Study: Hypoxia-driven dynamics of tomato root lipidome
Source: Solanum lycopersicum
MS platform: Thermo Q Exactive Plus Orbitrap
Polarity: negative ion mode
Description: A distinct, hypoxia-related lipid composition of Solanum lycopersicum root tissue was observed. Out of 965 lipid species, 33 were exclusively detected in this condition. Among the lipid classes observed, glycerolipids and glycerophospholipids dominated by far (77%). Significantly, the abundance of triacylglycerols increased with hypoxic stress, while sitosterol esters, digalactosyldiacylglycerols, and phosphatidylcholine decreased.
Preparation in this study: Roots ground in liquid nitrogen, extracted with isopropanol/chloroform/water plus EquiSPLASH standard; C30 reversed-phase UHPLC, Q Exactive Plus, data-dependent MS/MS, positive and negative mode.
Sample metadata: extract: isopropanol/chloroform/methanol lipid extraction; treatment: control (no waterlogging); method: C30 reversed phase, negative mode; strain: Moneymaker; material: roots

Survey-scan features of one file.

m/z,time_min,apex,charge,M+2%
871.6673,24.65,3.8e5,1,21
692.6202,24.65,1.8e5,1,-
157.9000,24.65,1.5e5,-,-
407.1689,24.65,1.5e5,1,-
115.9149,24.65,9.9e4,-,-
189.8882,24.65,8.5e4,-,-
158.8922,24.65,8.1e4,-,-
186.8873,24.65,7.7e4,-,-
483.1958,24.65,7.3e4,-,-
527.4667,24.65,6.7e4,-,-
294.9504,24.65,6.7e4,-,-
226.9781,24.68,6.1e5,1,-
220.8771,24.68,2.9e5,-,-
137.0233,24.68,2.1e5,-,-
224.8799,24.68,1.7e5,-,-
248.9604,24.68,1.7e5,-,-
101.9400,24.68,8.2e4,-,-
726.6626,24.68,8.1e4,-,-
694.6350,24.68,7.6e4,-,-
299.9193,24.68,7.0e4,-,-
288.8651,24.68,6.5e4,-,-
115.9405,24.68,6.5e4,-,-
116.8869,24.68,5.6e4,-,-
170.8324,24.70,7.2e4,-,-
680.6204,24.70,6.4e4,-,-
236.0827,24.73,2.5e5,-,-
113.0226,24.73,2.4e5,-,-
852.6396,24.76,8.5e4,1,-
738.6624,24.78,4.0e5,1,13
806.6492,24.78,5.6e4,-,-
148.9380,24.81,1.2e5,-,-
112.9973,24.81,8.0e4,-,-
193.9306,24.81,6.3e4,-,-
113.0240,24.84,1.7e5,-,-
112.9461,24.84,1.7e5,-,-
756.6733,24.84,8.7e4,1,-
741.6258,24.84,6.9e4,-,-
828.6495,24.86,2.4e5,1,13
885.6829,24.89,2.2e5,-,-
112.9800,24.89,2.1e5,-,-
115.9150,24.89,8.3e4,-,-
127.0388,24.89,8.1e4,-,-
887.6887,24.89,6.1e4,-,-
753.5975,24.89,5.5e4,-,-
112.9451,24.92,2.2e5,-,-
942.7177,24.92,1.9e5,1,20
598.1916,24.92,9.7e4,-,-
158.9812,24.92,8.5e4,-,-
146.9266,24.95,8.6e4,-,-
116.9313,24.95,5.7e4,-,-
213.9103,24.97,2.5e5,-,-
980.7695,24.97,1.6e5,1,-
303.8986,24.97,7.1e4,-,-
736.6465,24.97,6.7e4,-,-
214.9089,24.97,6.3e4,-,-
248.9604,25.00,4.7e5,-,-
200.8583,25.00,2.6e5,-,-
334.8550,25.00,1.4e5,-,-
271.0162,25.00,1.1e5,-,-
319.8727,25.00,1.1e5,-,-
199.8505,25.00,1.0e5,-,-
288.8650,25.00,9.8e4,-,-
112.9976,25.00,9.7e4,-,-
340.8597,25.00,9.6e4,-,-
241.8564,25.00,7.1e4,-,-
257.9085,25.00,6.6e4,-,-
332.8266,25.00,6.4e4,-,-
523.5095,25.00,6.3e4,-,-
322.7979,25.00,5.8e4,-,-
112.9725,25.00,5.7e4,-,-
118.9229,25.03,6.2e5,-,-
258.9008,25.03,4.7e5,-,-
112.9809,25.03,1.8e5,-,-
210.9160,25.03,1.3e5,-,-
333.8561,25.03,1.3e5,-,-
280.8984,25.03,1.1e5,-,-
330.8571,25.03,1.1e5,-,-
259.9008,25.03,1.0e5,-,-
294.9504,25.03,1.0e5,-,-
158.9679,25.03,8.2e4,-,-
115.9158,25.03,7.1e4,-,-
332.8553,25.03,6.5e4,-,-
158.9686,25.03,6.2e4,-,-
336.8558,25.05,2.0e5,-,-
157.9000,25.05,1.4e5,-,-
170.8324,25.05,9.9e4,-,-
222.0305,25.05,9.2e4,-,-
158.8921,25.05,8.1e4,-,-
251.8853,25.05,8.1e4,-,-
338.8578,25.05,8.0e4,-,-
194.8776,25.05,8.0e4,-,-
335.8563,25.05,8.0e4,-,-
197.9625,25.05,7.5e4,-,-
116.9690,25.05,6.2e4,-,-
196.8783,25.08,1.0e5,-,-
929.7120,25.11,1.0e5,-,-
158.9092,25.11,5.7e4,-,-
210.8484,25.13,1.4e5,-,-
180.8833,25.13,6.5e4,-,-
696.6517,25.16,1.3e5,1,-
752.6781,25.19,1.3e5,1,-
885.6830,25.21,6.1e5,1,20
873.6831,25.21,3.6e5,1,15
147.9201,25.30,2.7e5,-,-
859.6675,25.30,2.2e5,1,20
112.9978,25.32,8.8e4,-,-
115.9151,25.32,7.4e4,-,-
332.8553,25.32,6.5e4,-,-
611.4981,25.32,6.1e4,1,-
258.9009,25.35,3.8e5,-,-
740.6782,25.35,3.2e5,1,-
928.7258,25.35,2.0e5,1,-
148.9178,25.35,2.0e5,-,-
336.8559,25.35,1.5e5,-,-
199.8505,25.35,7.7e4,-,-
115.9597,25.35,7.3e4,-,-
214.9089,25.35,6.9e4,-,-
159.0391,25.35,6.3e4,-,-
808.6657,25.35,6.1e4,-,-
243.8535,25.35,5.9e4,-,-
134.9206,25.38,1.2e5,-,-
115.8799,25.40,6.7e4,-,-
112.9459,25.43,2.1e5,-,-
158.9821,25.43,6.7e4,-,-
206.8828,25.43,5.9e4,-,-
681.5405,25.46,7.5e4,-,-
333.8561,25.48,9.5e4,-,-
294.9505,25.48,9.3e4,-,-
259.9009,25.48,7.2e4,-,-
115.8785,25.48,6.5e4,-,-
158.9107,25.48,5.4e4,-,-
251.8854,25.51,8.2e4,-,-
246.8523,25.51,5.9e4,-,-
160.9174,25.54,2.7e5,-,-
280.8985,25.54,1.4e5,-,-
319.8729,25.54,1.2e5,-,-
334.8550,25.54,1.0e5,-,-
241.8564,25.54,8.9e4,-,-
289.8665,25.54,7.0e4,-,-
116.9235,25.54,6.1e4,-,-
332.8267,25.54,5.5e4,-,-
112.9809,25.56,2.1e5,-,-
197.9626,25.56,1.3e5,-,-
260.9164,25.56,1.2e5,-,-
170.8324,25.56,1.1e5,-,-
113.0231,25.59,2.8e5,-,-
598.1916,25.59,9.2e4,-,-
127.0388,25.59,8.1e4,-,-
885.6833,25.62,4.7e5,1,20
873.6833,25.62,1.3e5,-,-
537.5255,25.65,7.3e4,-,-
239.0598,25.67,5.9e4,-,-
136.8905,25.70,3.0e5,-,-
722.4718,25.70,1.3e5,2,-
135.8936,25.70,1.1e5,-,-
710.6675,25.70,7.3e4,-,-
150.8886,25.70,6.9e4,-,-
112.9975,25.73,6.5e4,-,-
113.9876,25.81,6.3e5,-,-
112.9446,25.81,1.7e5,-,-
754.6934,25.81,1.0e5,1,-
899.6990,25.86,1.7e5,1,-
784.7044,25.86,1.4e5,-,-
294.9505,25.86,1.1e5,-,-
626.5177,25.86,1.0e5,-,-
671.5197,25.86,6.8e4,-,-
722.6676,25.86,5.6e4,-,-
280.8985,25.89,2.2e5,-,-
241.8564,25.89,1.4e5,-,-
243.8535,25.89,1.0e5,-,-
246.8525,25.89,9.4e4,-,-
250.8472,25.89,6.1e4,-,-
957.7439,25.92,3.5e5,1,-
248.8494,25.92,8.1e4,-,-
192.8560,25.92,5.6e4,-,-
112.9806,25.94,2.2e5,-,-
112.9800,25.94,1.9e5,-,-
708.6517,25.94,7.9e4,-,-
625.5141,25.97,1.9e5,-,-
112.9977,25.97,7.6e4,-,-
319.8729,26.05,1.6e5,-,-
113.0238,26.08,2.5e5,-,-
597.1891,26.08,2.5e5,-,-
228.9055,26.08,2.1e5,-,-
551.5413,26.08,8.9e4,-,-
154.9727,26.08,6.8e4,-,-
112.9897,26.10,8.6e4,-,-
224.8800,26.13,3.3e5,-,-
115.9152,26.13,5.9e4,-,-
220.8772,26.16,5.8e5,-,-
221.8785,26.16,3.2e5,-,-
113.0230,26.16,2.8e5,-,-
100.9246,26.16,2.7e5,-,-
187.8881,26.16,2.6e5,-,-
188.8871,26.16,2.4e5,-,-
184.8891,26.16,2.3e5,-,-
156.8939,26.16,2.0e5,-,-
723.4796,26.16,1.1e5,2,-
330.8572,26.16,7.8e4,-,-
194.8531,26.18,6.3e4,-,-
112.9809,26.21,1.8e5,-,-
724.6829,26.21,1.6e5,1,-
882.6956,26.24,1.2e5,-,-
112.9447,26.27,1.9e5,-,-
768.7088,26.29,1.4e5,1,-
913.7145,26.32,4.4e5,1,22
127.0386,26.35,5.8e4,-,-
193.8543,26.35,5.4e4,-,-
887.6991,26.37,1.7e5,1,-
112.9974,26.37,6.8e4,-,-
133.9224,26.40,2.7e5,-,-
565.5568,26.40,7.9e4,1,-
722.6675,26.43,2.0e5,1,-
325.0590,26.43,1.3e5,-,-
598.1916,26.43,1.1e5,-,-
158.8923,26.45,1.1e5,-,-
280.8985,26.48,3.4e5,1,-
195.0244,26.48,2.2e5,-,-
261.9143,26.48,2.2e5,-,-
154.9727,26.48,2.1e5,-,-
246.8525,26.48,1.6e5,-,-
189.8883,26.48,1.5e5,-,-
709.5722,26.48,1.3e5,1,-
183.8972,26.48,1.2e5,-,-
250.8473,26.48,1.0e5,-,-
329.9018,26.48,8.4e4,-,-
174.8276,26.48,6.5e4,-,-
175.8653,26.48,5.9e4,-,-
190.8877,26.51,3.6e5,-,-
190.8587,26.51,1.5e5,-,-
173.8683,26.51,8.6e4,-,-
314.7663,26.51,6.5e4,-,-
312.7692,26.51,5.5e4,-,-
216.8793,26.54,4.7e5,-,-
112.9800,26.54,1.7e5,-,-
192.8898,26.54,1.7e5,-,-
195.8547,26.54,6.1e4,-,-
144.8655,26.54,5.7e4,-,-
212.8452,26.56,5.7e4,-,-
112.9455,26.59,1.9e5,-,-
910.8083,26.59,5.4e4,-,-
709.5720,26.64,1.4e5,-,-
738.6993,26.64,9.7e4,1,-
724.4867,26.64,6.0e4,-,-
782.7252,26.70,1.4e5,1,-
116.9199,26.72,5.8e5,-,-
583.1366,26.72,1.2e5,-,-
750.6990,26.75,7.9e4,-,-
158.8894,26.75,6.2e4,-,-
134.8935,26.78,4.2e5,-,-
927.7305,26.81,2.3e5,1,31
915.7300,26.86,3.2e5,-,-
579.5726,26.86,5.6e4,-,-
113.0236,26.89,2.6e5,-,-
112.9977,26.91,7.8e4,-,-
112.9803,26.97,1.9e5,-,-
219.8783,27.00,5.0e5,-,-
186.8874,27.00,1.7e5,-,-
752.7143,27.00,1.3e5,-,-
172.8293,27.02,1.6e5,-,-
268.8759,27.02,7.9e4,-,-
924.8245,27.02,6.0e4,1,-
170.8324,27.05,3.0e5,-,-
796.7408,27.05,1.3e5,-,-
251.8854,27.05,1.0e5,-,-
129.8781,27.05,7.5e4,-,-
241.8565,27.08,2.6e5,-,-
165.8365,27.08,2.3e5,-,-
163.8394,27.08,2.3e5,-,-
243.8536,27.08,1.5e5,-,-
167.8334,27.08,8.3e4,-,-
174.8283,27.08,6.5e4,-,-
124.8933,27.08,5.5e4,-,-
192.8560,27.10,7.6e4,-,-
915.7305,27.18,2.6e5,1,-
938.8402,27.32,1.1e5,1,-
192.8780,27.32,9.2e4,-,-
113.9876,27.35,6.2e5,-,-
941.7458,27.35,4.1e5,1,-
164.8882,27.35,1.0e5,-,-
593.5884,27.35,7.5e4,-,-
929.7460,27.37,1.2e5,1,-
112.9460,27.40,2.1e5,-,-
112.9805,27.40,2.0e5,-,-
112.9809,27.43,2.0e5,-,-
955.7614,27.48,2.7e5,1,-
112.9883,27.48,2.0e5,-,-
246.8525,27.51,1.7e5,-,-
293.0494,27.51,1.0e5,-,-
250.8472,27.54,1.1e5,-,-
952.8558,27.56,8.2e4,1,-
943.7613,27.59,3.4e5,1,-
113.0230,27.59,2.7e5,-,-
271.2282,27.59,6.2e4,-,-
112.9449,27.65,2.3e5,-,-
780.7460,27.65,1.8e5,1,-
956.7650,27.67,1.4e5,-,-
112.9975,27.70,7.0e4,-,-
824.7720,27.70,6.9e4,-,-
112.9459,27.75,2.1e5,-,-
162.8875,27.78,7.6e4,-,-
621.6197,27.78,5.7e4,-,-
134.8935,27.81,4.5e5,-,-
966.8710,27.81,1.8e5,1,-
943.7617,27.83,2.2e5,1,-
248.8495,27.83,2.1e5,-,-
397.8892,27.89,8.2e4,-,-
957.7771,27.92,2.2e5,1,-
112.9977,27.94,8.1e4,-,-
112.9721,27.94,5.6e4,-,-
113.0229,27.97,2.7e5,-,-
969.7771,28.00,2.7e5,1,-
145.9225,28.02,3.2e5,-,-
319.8730,28.02,2.7e5,-,-
168.8354,28.02,2.0e5,-,-
196.8784,28.02,2.0e5,-,-
193.8788,28.02,1.4e5,-,-
194.8776,28.02,1.3e5,-,-
190.8797,28.02,1.2e5,-,-
195.8789,28.02,9.6e4,-,-
321.8699,28.02,7.7e4,-,-
146.8975,28.02,5.9e4,-,-
218.8776,28.05,3.2e5,-,-
198.8804,28.05,8.2e4,-,-
112.9977,28.05,7.7e4,-,-
408.1725,28.05,5.6e4,-,-
112.9803,28.08,2.1e5,-,-
112.9897,28.08,9.6e4,-,-
983.7927,28.16,1.1e5,1,23
971.7929,28.19,5.6e5,1,-
134.8935,28.19,3.7e5,-,-
112.9808,28.21,1.9e5,-,-
161.8886,28.21,7.4e4,-,-
113.0229,28.24,2.6e5,-,-
906.8507,28.24,1.2e5,1,-
950.8764,28.24,9.1e4,1,-
994.9033,28.27,1.1e5,1,-
112.9884,28.29,2.0e5,-,-
407.1691,28.48,2.7e5,-,-
145.9226,28.48,2.5e5,-,-
112.9806,28.48,2.3e5,-,-
112.9801,28.48,2.2e5,-,-
314.0974,28.48,1.3e5,-,-
248.9470,28.48,8.4e4,-,-
286.0272,28.48,7.3e4,-,-
248.9496,28.48,6.3e4,-,-
112.9976,28.54,8.3e4,-,-
212.8452,28.57,9.4e4,-,-
649.6511,28.59,7.5e4,1,-
144.0268,28.62,1.4e5,-,-
294.9505,28.65,1.6e5,-,-
934.8825,28.67,1.4e5,1,-
978.9074,28.67,9.6e4,1,-
256.8752,28.70,9.1e4,-,-
146.9223,28.75,8.5e4,-,-
289.8665,28.78,2.4e5,-,-
286.8656,28.81,2.2e5,-,-
112.9458,28.81,2.0e5,-,-
257.8765,28.84,5.9e4,-,-
113.0239,28.86,2.0e5,-,-
948.8971,28.86,6.6e4,1,-
195.0245,28.89,4.5e5,1,6
134.8935,28.89,4.5e5,-,-
384.9357,28.89,3.9e5,1,-
284.8673,28.89,3.4e5,-,-
979.8556,28.89,2.9e5,-,-
320.0601,28.89,9.8e4,-,-
146.9225,28.89,8.1e4,-,-
154.9727,28.92,6.1e5,-,-
288.8651,28.92,3.9e5,-,-
177.8593,28.92,2.5e5,-,-
213.8467,28.92,1.5e5,-,-
258.8759,28.92,1.3e5,-,-
212.8452,28.92,1.2e5,-,-
252.8772,28.92,8.5e4,-,-
255.8763,28.92,8.0e4,-,-
551.5415,28.92,7.5e4,-,-
663.6670,28.92,6.3e4,-,-
249.0885,28.92,6.0e4,-,-
248.9712,28.92,5.6e4,-,-
184.8580,28.92,5.4e4,-,-
290.8659,28.94,5.6e5,-,-
287.8664,28.94,4.0e5,-,-
292.8681,28.94,2.4e5,-,-
677.6827,28.94,7.2e4,-,-
234.9237,28.94,6.2e4,-,-
113.0231,28.97,2.7e5,-,-
254.8755,28.97,5.9e4,-,-
962.9126,29.05,1.8e5,1,-
112.9976,29.05,8.5e4,-,-
231.8847,29.13,6.6e4,-,-
170.9434,29.16,1.5e5,-,-
129.9746,29.16,7.1e4,-,-
976.9293,29.21,8.6e4,-,-
691.6979,29.21,6.6e4,1,-
260.8780,29.24,5.9e4,-,-
112.9977,29.27,6.8e4,-,-
112.9804,29.32,2.0e5,-,-
181.8565,29.35,5.6e4,-,-
990.9439,29.38,9.8e4,1,-
